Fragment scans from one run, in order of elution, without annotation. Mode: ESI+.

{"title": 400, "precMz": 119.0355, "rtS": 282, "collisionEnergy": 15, "mass": [119.036, 119.314], "abundance": [999, 243]}

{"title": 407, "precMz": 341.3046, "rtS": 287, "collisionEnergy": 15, "mass": [110.975, 111.117, 135.050, 139.112, 171.082, 196.109, 201.115, 205.107, 205.980, 220.124, 240.232, 241.229, 264.115, 284.008, 296.298, 296.917, 300.089, 324.993], "abundance": [27, 30, 22, 85, 32, 28, 25, 23, 36, 62, 999, 93, 23, 24, 31, 41, 34, 26]}

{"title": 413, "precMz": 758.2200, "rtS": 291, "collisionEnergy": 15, "mass": [147.066, 184.073, 207.033, 221.084, 267.000, 281.050, 282.052, 283.048, 326.965, 327.966, 341.019, 342.020, 343.017, 355.070, 356.066, 415.038, 429.088, 758.223], "abundance": [268, 387, 194, 307, 126, 999, 256, 128, 185, 67, 440, 89, 68, 174, 66, 125, 140, 81]}

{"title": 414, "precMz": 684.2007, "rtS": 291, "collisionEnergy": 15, "mass": [147.066, 149.046, 207.033, 221.084, 225.043, 266.999, 281.050, 341.017, 342.017, 343.016, 355.061, 355.070, 356.072, 357.068, 400.982, 429.087, 430.086, 431.087], "abundance": [324, 78, 333, 462, 86, 333, 260, 999, 300, 151, 110, 394, 144, 124, 100, 541, 172, 135]}

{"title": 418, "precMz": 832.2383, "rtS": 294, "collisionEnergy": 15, "mass": [147.066, 184.074, 207.031, 221.085, 222.086, 266.998, 281.051, 282.053, 283.046, 326.965, 341.016, 355.068, 356.069, 357.068, 400.981, 415.035, 429.090, 832.235], "abundance": [135, 157, 124, 563, 95, 361, 779, 217, 71, 121, 315, 999, 381, 168, 82, 96, 89, 174]}

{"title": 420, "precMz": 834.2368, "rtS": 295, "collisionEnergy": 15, "mass": [163.825, 184.072, 207.033, 221.085, 222.086, 267.004, 281.049, 282.050, 283.052, 341.014, 342.015, 355.070, 356.070, 357.069, 358.069, 401.992, 415.037, 834.233], "abundance": [294, 200, 166, 685, 265, 162, 773, 564, 434, 290, 191, 999, 916, 618, 279, 164, 187, 233]}

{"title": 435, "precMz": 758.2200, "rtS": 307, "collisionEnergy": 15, "mass": [125.000, 147.066, 184.073, 185.075, 207.032, 221.085, 266.999, 281.051, 282.052, 326.966, 341.017, 342.015, 355.071, 415.034, 416.038, 429.087, 503.109, 758.220], "abundance": [60, 167, 999, 61, 152, 146, 85, 749, 198, 149, 278, 85, 120, 104, 67, 108, 62, 95]}

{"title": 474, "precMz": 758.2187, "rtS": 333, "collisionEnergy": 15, "mass": [147.066, 149.045, 184.073, 207.033, 221.084, 267.000, 281.051, 282.052, 283.050, 326.966, 341.018, 342.018, 343.017, 355.067, 415.035, 429.089, 430.088, 758.221], "abundance": [318, 119, 485, 209, 325, 115, 999, 289, 73, 151, 478, 122, 85, 161, 155, 184, 64, 83]}

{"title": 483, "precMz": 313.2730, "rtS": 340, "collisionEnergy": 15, "mass": [107.037, 112.023, 121.010, 133.051, 134.155, 138.037, 140.017, 142.011, 149.007, 166.033, 167.036, 182.032, 208.044, 227.114, 239.103, 258.130, 268.266, 313.274], "abundance": [35, 83, 167, 94, 41, 55, 999, 65, 179, 560, 153, 39, 300, 40, 48, 38, 45, 145]}

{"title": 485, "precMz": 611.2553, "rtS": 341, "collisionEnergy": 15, "mass": [147.066, 184.074, 207.030, 221.081, 221.088, 266.999, 268.996, 281.045, 281.053, 282.052, 326.965, 355.067, 356.071, 357.069, 368.884, 400.987, 431.182, 611.253], "abundance": [214, 165, 125, 146, 134, 556, 167, 120, 144, 264, 121, 512, 354, 292, 136, 171, 181, 999]}

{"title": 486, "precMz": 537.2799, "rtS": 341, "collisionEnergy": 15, "mass": [147.070, 150.041, 155.010, 184.070, 184.076, 207.034, 225.019, 248.990, 281.048, 281.054, 282.048, 282.054, 283.046, 283.054, 299.060, 313.274, 314.276, 315.278], "abundance": [42, 39, 185, 40, 44, 54, 70, 35, 169, 170, 45, 59, 50, 37, 48, 999, 75, 51]}

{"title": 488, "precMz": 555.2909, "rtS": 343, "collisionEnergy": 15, "mass": [109.027, 109.101, 119.861, 155.011, 169.134, 299.263, 304.763, 305.959, 313.273, 314.276, 315.277, 330.079, 383.276, 393.238, 401.274, 401.291, 529.375, 555.285], "abundance": [35, 82, 25, 999, 32, 28, 26, 80, 882, 195, 37, 25, 38, 32, 29, 32, 27, 24]}

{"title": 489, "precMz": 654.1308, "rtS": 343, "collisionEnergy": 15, "mass": [486.116, 500.122, 501.135, 502.138, 515.152, 516.153, 559.142, 560.147, 561.150, 595.114, 603.134, 617.151, 618.149, 618.160, 619.161, 620.163, 621.168, 654.130], "abundance": [16, 33, 205, 35, 17, 15, 143, 320, 91, 37, 18, 23, 49, 43, 542, 220, 47, 999]}

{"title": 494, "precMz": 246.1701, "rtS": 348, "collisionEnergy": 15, "mass": [112.980, 113.067, 126.002, 128.059, 129.080, 131.063, 144.102, 145.105, 150.834, 186.104, 187.093, 190.999, 203.115, 209.029, 218.067, 230.178, 241.873, 246.169], "abundance": [269, 234, 257, 339, 386, 275, 833, 240, 263, 251, 666, 333, 427, 245, 222, 257, 234, 999]}

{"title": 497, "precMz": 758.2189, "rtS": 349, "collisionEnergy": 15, "mass": [147.065, 184.073, 207.032, 221.085, 267.000, 281.050, 282.049, 282.055, 283.048, 326.969, 341.017, 342.016, 343.015, 355.070, 415.036, 429.086, 503.104, 758.224], "abundance": [361, 584, 241, 286, 135, 999, 277, 134, 169, 189, 415, 175, 116, 198, 205, 209, 122, 169]}

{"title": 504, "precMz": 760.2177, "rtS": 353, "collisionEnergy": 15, "mass": [147.065, 149.046, 184.071, 184.078, 207.034, 221.085, 222.086, 223.083, 281.051, 282.052, 283.047, 283.055, 328.963, 341.019, 342.020, 343.018, 357.065, 416.037], "abundance": [536, 212, 738, 323, 378, 425, 227, 197, 999, 528, 345, 215, 219, 443, 296, 370, 170, 188]}

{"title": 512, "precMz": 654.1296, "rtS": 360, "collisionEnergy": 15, "mass": [500.126, 501.137, 502.135, 502.143, 515.151, 545.129, 559.139, 560.148, 561.142, 561.152, 573.157, 595.116, 596.127, 618.155, 619.150, 619.162, 620.164, 654.131], "abundance": [52, 167, 72, 26, 33, 30, 106, 285, 45, 96, 38, 30, 27, 86, 210, 548, 272, 999]}

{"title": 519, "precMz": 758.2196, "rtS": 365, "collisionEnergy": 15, "mass": [147.065, 184.074, 207.034, 221.085, 266.997, 281.050, 282.051, 283.047, 299.058, 326.967, 341.014, 341.021, 342.013, 355.069, 415.034, 429.085, 430.095, 758.218], "abundance": [257, 650, 113, 302, 177, 999, 315, 99, 82, 209, 215, 247, 148, 217, 110, 161, 88, 121]}

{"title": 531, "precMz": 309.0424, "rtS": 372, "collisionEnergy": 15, "mass": [110.069, 112.075, 121.064, 139.940, 140.017, 155.119, 156.984, 158.114, 163.101, 166.034, 174.992, 176.999, 181.011, 184.097, 208.045, 246.149, 253.147, 267.996], "abundance": [232, 267, 417, 410, 544, 260, 280, 246, 376, 252, 999, 437, 585, 383, 533, 246, 280, 253]}

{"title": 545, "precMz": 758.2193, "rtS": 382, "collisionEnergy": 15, "mass": [147.067, 184.074, 207.031, 221.082, 221.089, 266.999, 281.051, 282.053, 283.049, 326.964, 341.016, 342.018, 355.067, 356.068, 415.032, 429.088, 504.109, 758.223], "abundance": [386, 855, 162, 130, 98, 189, 999, 302, 184, 162, 474, 213, 216, 128, 112, 130, 93, 209]}

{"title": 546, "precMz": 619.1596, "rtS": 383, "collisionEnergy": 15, "mass": [189.164, 219.035, 220.035, 269.226, 287.233, 287.239, 295.051, 296.055, 313.051, 329.025, 329.031, 361.272, 501.132, 501.142, 502.134, 560.152, 561.151, 619.163], "abundance": [60, 401, 104, 189, 52, 98, 153, 52, 78, 414, 154, 64, 405, 157, 108, 316, 111, 999]}

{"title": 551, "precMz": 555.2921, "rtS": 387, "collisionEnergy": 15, "mass": [137.045, 155.010, 159.028, 291.070, 311.032, 313.275], "abundance": [29, 33, 999, 579, 43, 42]}

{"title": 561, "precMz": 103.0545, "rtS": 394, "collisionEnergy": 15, "mass": [102.047, 103.054], "abundance": [579, 999]}

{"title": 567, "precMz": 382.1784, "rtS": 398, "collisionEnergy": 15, "mass": [125.017, 126.025, 127.032, 157.066, 185.098, 186.103, 187.094, 338.189], "abundance": [77, 294, 35, 31, 999, 114, 41, 39]}

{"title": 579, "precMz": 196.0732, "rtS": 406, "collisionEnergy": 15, "mass": [116.048, 121.076, 130.065, 135.032, 136.101, 142.081, 150.092, 154.062, 154.082, 159.011, 162.056, 164.049, 171.088, 173.008, 183.095, 184.090, 191.826, 196.076], "abundance": [73, 108, 88, 85, 100, 92, 85, 118, 69, 146, 184, 100, 142, 88, 99, 73, 100, 999]}

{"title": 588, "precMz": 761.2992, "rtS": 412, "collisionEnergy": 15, "mass": [184.070, 184.075, 221.084, 241.131, 266.998, 281.049, 281.057, 282.050, 283.056, 299.140, 300.141, 313.276, 341.016, 343.017, 417.029, 475.158, 475.173, 476.174], "abundance": [127, 307, 91, 253, 112, 212, 117, 260, 125, 499, 145, 100, 151, 98, 148, 246, 999, 333]}

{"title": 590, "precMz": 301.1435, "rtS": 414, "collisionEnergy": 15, "mass": [113.958, 122.029, 132.032, 138.096, 152.043, 155.087, 170.014, 170.046, 170.052, 179.059, 188.035, 195.090, 196.109, 210.885, 212.237, 228.091, 236.755, 285.136], "abundance": [48, 59, 50, 83, 48, 74, 56, 52, 74, 66, 64, 51, 49, 50, 999, 60, 54, 54]}

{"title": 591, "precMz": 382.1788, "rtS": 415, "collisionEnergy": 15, "mass": [125.017, 126.025, 127.034, 157.067, 170.074, 185.098, 186.103, 187.093, 338.190], "abundance": [62, 301, 54, 33, 23, 999, 100, 51, 27]}

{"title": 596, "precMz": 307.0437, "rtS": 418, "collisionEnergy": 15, "mass": [102.021, 112.112, 116.082, 129.138, 148.027, 152.074, 160.834, 169.938, 174.877, 181.016, 184.223, 207.012, 211.978, 223.060, 272.755, 273.191, 300.369, 301.681], "abundance": [838, 668, 551, 492, 448, 404, 536, 360, 713, 478, 411, 455, 367, 999, 455, 514, 551, 500]}

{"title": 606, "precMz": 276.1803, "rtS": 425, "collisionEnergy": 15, "mass": [114.127, 119.047, 136.076, 144.102, 152.061, 171.034, 173.051, 175.010, 175.015, 177.008, 183.034, 193.024, 194.024, 201.046, 202.052, 204.062, 219.060, 235.028], "abundance": [32, 57, 67, 86, 39, 38, 87, 134, 45, 34, 77, 26, 50, 999, 63, 34, 41, 38]}

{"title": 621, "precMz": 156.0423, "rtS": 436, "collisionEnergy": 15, "mass": [112.053, 127.055, 142.087, 156.042], "abundance": [999, 337, 174, 923]}

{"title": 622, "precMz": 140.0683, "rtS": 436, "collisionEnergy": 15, "mass": [102.056, 115.052, 119.031, 121.994, 140.067, 140.071], "abundance": [971, 999, 416, 916, 509, 643]}

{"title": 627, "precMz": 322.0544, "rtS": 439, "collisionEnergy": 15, "mass": [123.046, 133.860, 136.915, 140.072, 145.033, 153.044, 170.095, 186.218, 190.081, 191.022, 192.002, 201.189, 202.039, 236.162, 257.095, 273.264, 299.064, 314.916], "abundance": [555, 916, 527, 888, 694, 721, 999, 555, 666, 833, 749, 583, 611, 527, 500, 860, 500, 583]}

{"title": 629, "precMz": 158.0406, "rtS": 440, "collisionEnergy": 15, "mass": [158.117], "abundance": [999]}

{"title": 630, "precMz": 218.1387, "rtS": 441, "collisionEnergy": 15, "mass": [102.965, 107.058, 110.057, 117.044, 124.072, 126.025, 126.992, 129.080, 132.042, 132.085, 136.016, 144.103, 145.104, 151.028, 175.148, 192.096, 207.103, 218.135], "abundance": [999, 489, 465, 807, 514, 636, 660, 563, 783, 734, 391, 514, 416, 367, 807, 465, 440, 612]}

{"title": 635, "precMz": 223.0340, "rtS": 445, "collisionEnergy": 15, "mass": [108.054, 115.111, 117.061, 117.098, 119.048, 123.116, 130.108, 133.049, 136.078, 147.042, 148.061, 175.037, 191.001, 194.052, 195.118, 206.117, 209.151, 212.110], "abundance": [500, 672, 749, 423, 749, 672, 615, 461, 768, 384, 577, 596, 999, 423, 480, 480, 807, 922]}

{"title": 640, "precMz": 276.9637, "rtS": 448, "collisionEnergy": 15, "mass": [107.074, 108.082, 122.998, 128.064, 129.068, 129.072, 149.017, 153.071, 160.071, 163.946, 164.963, 171.035, 171.039, 173.052, 183.034, 201.047, 202.049, 219.056], "abundance": [27, 32, 51, 30, 52, 40, 36, 33, 35, 28, 26, 57, 29, 124, 36, 999, 123, 32]}

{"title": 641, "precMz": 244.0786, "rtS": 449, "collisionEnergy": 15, "mass": [110.096, 112.112, 114.024, 136.040, 139.984, 141.069, 141.953, 142.032, 143.020, 144.016, 146.941, 162.116, 185.023, 191.127, 192.982, 200.110, 200.127, 226.070], "abundance": [454, 436, 818, 379, 581, 490, 560, 999, 525, 701, 944, 505, 345, 400, 872, 527, 563, 472]}

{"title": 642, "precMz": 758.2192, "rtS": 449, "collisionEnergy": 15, "mass": [147.066, 184.068, 184.075, 207.032, 221.083, 267.000, 281.050, 282.045, 282.053, 283.051, 326.965, 341.018, 342.021, 355.069, 415.031, 415.041, 429.092, 758.213], "abundance": [349, 104, 204, 182, 205, 187, 999, 100, 192, 77, 192, 531, 240, 259, 91, 106, 103, 118]}

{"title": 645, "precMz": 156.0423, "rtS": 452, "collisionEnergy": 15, "mass": [107.061, 110.006, 112.112, 140.105, 143.071, 156.043], "abundance": [701, 340, 383, 404, 595, 999]}

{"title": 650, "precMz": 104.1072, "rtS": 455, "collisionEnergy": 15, "mass": [104.108, 104.163, 104.189, 104.208, 104.345, 104.367], "abundance": [999, 11, 22, 14, 32, 28]}

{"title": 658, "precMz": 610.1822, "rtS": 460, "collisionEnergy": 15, "mass": [221.084, 266.999, 268.003, 268.989, 281.047, 281.054, 299.064, 355.070, 355.077, 356.077, 358.067, 400.988, 429.086, 474.369, 476.018, 503.668, 539.207, 595.062], "abundance": [377, 582, 364, 661, 350, 385, 172, 999, 378, 540, 200, 300, 270, 210, 186, 349, 177, 340]}

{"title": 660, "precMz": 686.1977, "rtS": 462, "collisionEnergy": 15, "mass": [148.065, 185.960, 207.031, 207.036, 221.084, 222.089, 281.050, 310.959, 310.968, 341.018, 342.019, 343.017, 355.063, 401.982, 430.087, 431.092, 435.975, 530.787], "abundance": [341, 605, 456, 394, 647, 283, 467, 505, 999, 962, 490, 642, 519, 409, 527, 430, 729, 296]}

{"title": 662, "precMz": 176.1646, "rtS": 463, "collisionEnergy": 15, "mass": [100.026, 107.034, 108.038, 109.099, 111.884, 116.847, 117.069, 118.923, 122.055, 127.129, 130.947, 146.867, 150.971, 157.063, 160.060, 169.046, 172.896, 176.165], "abundance": [255, 470, 334, 607, 314, 470, 364, 243, 410, 999, 273, 622, 470, 379, 334, 243, 470, 500]}

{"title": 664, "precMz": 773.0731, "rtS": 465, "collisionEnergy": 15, "mass": [148.004, 150.000, 273.019, 274.019, 275.014, 398.032, 399.034, 400.029, 523.046, 524.041, 525.040], "abundance": [999, 46, 535, 21, 34, 493, 45, 50, 165, 20, 30]}

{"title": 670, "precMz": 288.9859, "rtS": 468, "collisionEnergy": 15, "mass": [104.108, 112.113, 120.052, 125.069, 126.089, 131.048, 145.077, 147.042, 154.062, 163.968, 164.972, 165.966, 172.087, 175.108, 178.964, 218.193, 271.953, 288.982], "abundance": [45, 64, 52, 62, 41, 57, 41, 117, 75, 999, 56, 71, 46, 46, 52, 48, 50, 94]}

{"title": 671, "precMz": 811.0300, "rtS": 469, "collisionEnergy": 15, "mass": [126.022, 184.074, 185.959, 186.963, 187.957, 251.035, 274.016, 310.974, 311.976, 312.972, 435.987, 436.986, 437.977, 437.996, 541.805, 560.985, 561.005, 686.000], "abundance": [127, 59, 999, 56, 115, 83, 30, 828, 28, 89, 715, 125, 104, 32, 27, 37, 52, 28]}

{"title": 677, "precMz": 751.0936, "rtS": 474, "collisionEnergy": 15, "mass": [108.013, 126.022, 127.025, 128.019, 251.037, 376.042, 376.053, 501.063, 501.072, 626.075], "abundance": [36, 999, 40, 43, 491, 49, 103, 96, 24, 36]}

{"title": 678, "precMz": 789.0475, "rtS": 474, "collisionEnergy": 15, "mass": [163.978, 165.975, 184.075, 288.982, 288.991, 290.984, 414.001, 414.994, 415.006, 415.994, 416.010, 539.018, 540.019, 541.004, 541.016, 557.393, 594.328, 789.053], "abundance": [963, 119, 26, 250, 488, 55, 999, 27, 72, 82, 31, 230, 23, 23, 40, 29, 23, 31]}

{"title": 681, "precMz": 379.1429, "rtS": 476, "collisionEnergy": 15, "mass": [108.045, 109.053, 110.060, 125.018, 126.025, 127.033, 128.035, 140.017, 152.071, 194.026, 209.039, 233.038, 235.053, 258.069, 276.080, 277.084, 292.075, 335.154], "abundance": [183, 100, 75, 50, 59, 642, 55, 64, 172, 42, 47, 55, 37, 152, 999, 160, 79, 290]}

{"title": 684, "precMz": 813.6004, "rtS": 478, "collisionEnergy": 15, "mass": [126.023, 185.960, 187.958, 189.028, 199.146, 251.039, 271.006, 310.971, 310.980, 312.965, 312.975, 313.976, 388.178, 435.982, 437.980, 437.992, 501.069, 656.342], "abundance": [290, 999, 520, 176, 113, 153, 120, 135, 137, 336, 185, 147, 213, 338, 220, 165, 113, 118]}

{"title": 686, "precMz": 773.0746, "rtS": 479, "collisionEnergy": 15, "mass": [148.004, 150.000, 273.019, 274.021, 275.013, 398.032, 399.035, 400.030, 523.046, 524.042, 524.055, 525.043], "abundance": [999, 31, 724, 49, 48, 692, 80, 100, 262, 22, 30, 54]}

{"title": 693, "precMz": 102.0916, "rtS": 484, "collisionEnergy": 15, "mass": [102.092, 102.095], "abundance": [447, 999]}

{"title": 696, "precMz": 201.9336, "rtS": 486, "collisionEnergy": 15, "mass": [101.018, 104.135, 106.065, 116.065, 132.082, 140.056, 144.102, 145.078, 158.119, 159.072, 160.076, 162.090, 163.969, 177.053, 181.984, 182.153, 184.057, 189.091], "abundance": [191, 98, 89, 126, 112, 159, 544, 117, 145, 126, 506, 103, 999, 164, 103, 112, 94, 145]}

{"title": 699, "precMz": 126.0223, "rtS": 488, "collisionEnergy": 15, "mass": [109.556], "abundance": [999]}

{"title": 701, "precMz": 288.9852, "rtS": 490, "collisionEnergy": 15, "mass": [106.041, 109.074, 143.071, 159.089, 161.057, 161.068, 161.951, 163.969, 164.980, 169.158, 181.982, 194.808, 211.161, 228.162, 247.204, 250.970, 263.187, 275.172], "abundance": [47, 41, 67, 46, 67, 64, 41, 999, 53, 43, 103, 83, 56, 48, 103, 46, 53, 41]}

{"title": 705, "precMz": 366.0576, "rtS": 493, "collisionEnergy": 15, "mass": [120.083, 125.059, 128.035, 128.108, 132.084, 137.067, 147.063, 160.095, 181.875, 183.075, 188.071, 201.932, 219.123, 324.992, 326.966, 327.975, 328.094, 332.230], "abundance": [699, 699, 639, 739, 659, 699, 599, 779, 799, 999, 679, 959, 659, 619, 799, 679, 639, 819]}

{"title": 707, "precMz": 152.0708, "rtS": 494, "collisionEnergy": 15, "mass": [106.050, 110.062, 110.096, 111.063, 135.034, 135.094], "abundance": [999, 896, 517, 482, 827, 517]}

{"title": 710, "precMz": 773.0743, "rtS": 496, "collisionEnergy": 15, "mass": [148.004, 149.007, 150.000, 273.018, 274.016, 275.015, 398.032, 399.034, 400.027, 523.045, 524.047, 525.039], "abundance": [999, 20, 40, 577, 22, 44, 484, 59, 57, 197, 32, 26]}

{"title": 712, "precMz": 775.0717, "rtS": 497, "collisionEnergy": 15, "mass": [148.004, 149.006, 150.000, 273.018, 274.020, 275.014, 398.033, 399.034, 400.028, 401.028, 523.048, 524.047, 525.044], "abundance": [999, 104, 160, 515, 95, 198, 387, 152, 312, 36, 102, 54, 135]}

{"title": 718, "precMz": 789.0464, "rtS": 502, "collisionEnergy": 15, "mass": [163.977, 165.977, 288.980, 288.989, 289.989, 290.983, 290.992, 413.999, 415.001, 415.012, 415.996, 539.016, 540.016, 541.005, 541.020, 664.016], "abundance": [891, 108, 300, 630, 58, 55, 30, 999, 115, 29, 164, 251, 44, 25, 78, 21]}

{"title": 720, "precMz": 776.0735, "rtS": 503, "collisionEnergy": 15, "mass": [148.004, 149.006, 150.000, 273.018, 274.018, 275.015, 276.017, 398.032, 399.032, 400.028, 401.030, 402.020, 523.042, 524.036, 524.049, 525.041], "abundance": [999, 59, 159, 421, 46, 243, 29, 268, 49, 370, 40, 20, 56, 24, 26, 134]}

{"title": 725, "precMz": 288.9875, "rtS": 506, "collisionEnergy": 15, "mass": [111.091, 112.039, 129.096, 133.068, 135.058, 154.091, 157.136, 163.970, 165.965, 165.969, 172.107, 175.133, 186.119, 188.106, 196.097, 204.100, 235.126, 246.113], "abundance": [78, 82, 56, 66, 78, 60, 57, 999, 129, 61, 60, 65, 135, 81, 63, 65, 51, 50]}

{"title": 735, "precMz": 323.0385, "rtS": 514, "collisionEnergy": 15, "mass": [105.071, 110.072, 122.073, 130.063, 130.096, 148.077, 156.076, 181.010, 182.120, 185.095, 201.145, 208.170, 218.064, 225.086, 235.145, 254.109, 257.135, 323.041], "abundance": [463, 914, 540, 567, 567, 451, 999, 440, 636, 648, 544, 451, 902, 671, 428, 428, 509, 590]}

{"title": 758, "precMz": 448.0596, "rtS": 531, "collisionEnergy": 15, "mass": [103.050, 120.083, 146.068, 158.092, 164.981, 170.808, 186.100, 190.093, 197.096, 226.138, 268.039, 268.047, 323.195, 331.076, 366.118, 422.238, 442.849, 448.061], "abundance": [51, 88, 40, 39, 37, 37, 43, 40, 38, 43, 80, 40, 37, 51, 38, 50, 38, 999]}

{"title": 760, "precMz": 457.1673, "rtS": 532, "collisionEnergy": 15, "mass": [113.107, 125.017, 126.025, 127.033, 184.090, 185.096, 186.086, 186.106, 230.096, 310.115, 326.110], "abundance": [95, 24, 33, 157, 999, 246, 39, 211, 101, 115, 91]}

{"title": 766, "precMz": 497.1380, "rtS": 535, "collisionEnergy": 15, "mass": [127.033, 164.988, 166.986, 180.983, 186.106, 187.109, 194.015, 208.978, 209.038, 224.062, 268.051, 269.054, 270.049], "abundance": [57, 214, 30, 155, 221, 27, 56, 47, 49, 69, 999, 86, 104]}

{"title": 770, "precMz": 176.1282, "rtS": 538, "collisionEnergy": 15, "mass": [100.064, 104.847, 105.929, 107.035, 114.937, 117.052, 119.889, 121.068, 126.023, 130.907, 133.074, 134.931, 143.923, 145.882, 151.817, 163.199, 166.191, 176.126], "abundance": [110, 95, 67, 123, 77, 321, 87, 100, 172, 87, 82, 72, 110, 93, 77, 105, 87, 999]}

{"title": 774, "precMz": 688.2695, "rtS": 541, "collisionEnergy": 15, "mass": [127.032, 148.065, 184.090, 186.105, 188.102, 209.028, 230.095, 261.131, 326.211, 327.108, 341.024, 343.011, 357.070, 458.167, 459.190, 525.207, 615.841, 688.276], "abundance": [214, 175, 225, 999, 135, 175, 999, 154, 156, 143, 148, 370, 281, 233, 180, 159, 209, 256]}

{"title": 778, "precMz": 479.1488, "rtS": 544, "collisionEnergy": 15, "mass": [127.033, 148.007, 149.015, 164.002, 165.010, 178.041, 186.105, 191.050, 193.004, 207.077, 208.087, 252.077, 289.019, 291.013, 305.013, 348.092, 376.087, 392.085], "abundance": [174, 83, 766, 81, 260, 332, 605, 513, 91, 87, 231, 756, 999, 87, 341, 173, 299, 141]}

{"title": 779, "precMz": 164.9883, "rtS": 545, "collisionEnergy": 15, "mass": [117.072, 118.086, 120.079, 121.076, 122.060, 127.034, 127.052, 131.061, 140.048, 149.004, 152.103], "abundance": [280, 999, 253, 826, 626, 506, 235, 280, 200, 440, 200]}

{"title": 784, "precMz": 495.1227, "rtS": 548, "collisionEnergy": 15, "mass": [164.989, 180.983, 184.074, 184.090, 186.107, 207.022, 222.046, 223.054, 224.060, 268.051, 304.993, 305.999, 306.989, 320.987, 321.995, 376.977, 392.060, 408.055], "abundance": [746, 189, 207, 165, 331, 999, 337, 305, 264, 743, 867, 170, 202, 564, 187, 253, 644, 457]}

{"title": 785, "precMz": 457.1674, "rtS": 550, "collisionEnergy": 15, "mass": [113.103, 113.107, 126.024, 127.036, 184.090, 185.095, 185.099, 186.086, 186.105, 310.115, 326.108, 326.118, 339.025, 366.403, 366.413, 426.157], "abundance": [25, 118, 22, 25, 999, 141, 215, 51, 77, 177, 64, 25, 26, 37, 61, 21]}

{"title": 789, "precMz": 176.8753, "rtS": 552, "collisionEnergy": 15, "mass": [105.141, 107.033, 108.080, 118.059, 120.057, 135.030, 165.097, 166.142, 176.873, 176.879], "abundance": [999, 680, 361, 340, 872, 701, 446, 340, 574, 298]}

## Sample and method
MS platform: Waters SYNAPT G2-S
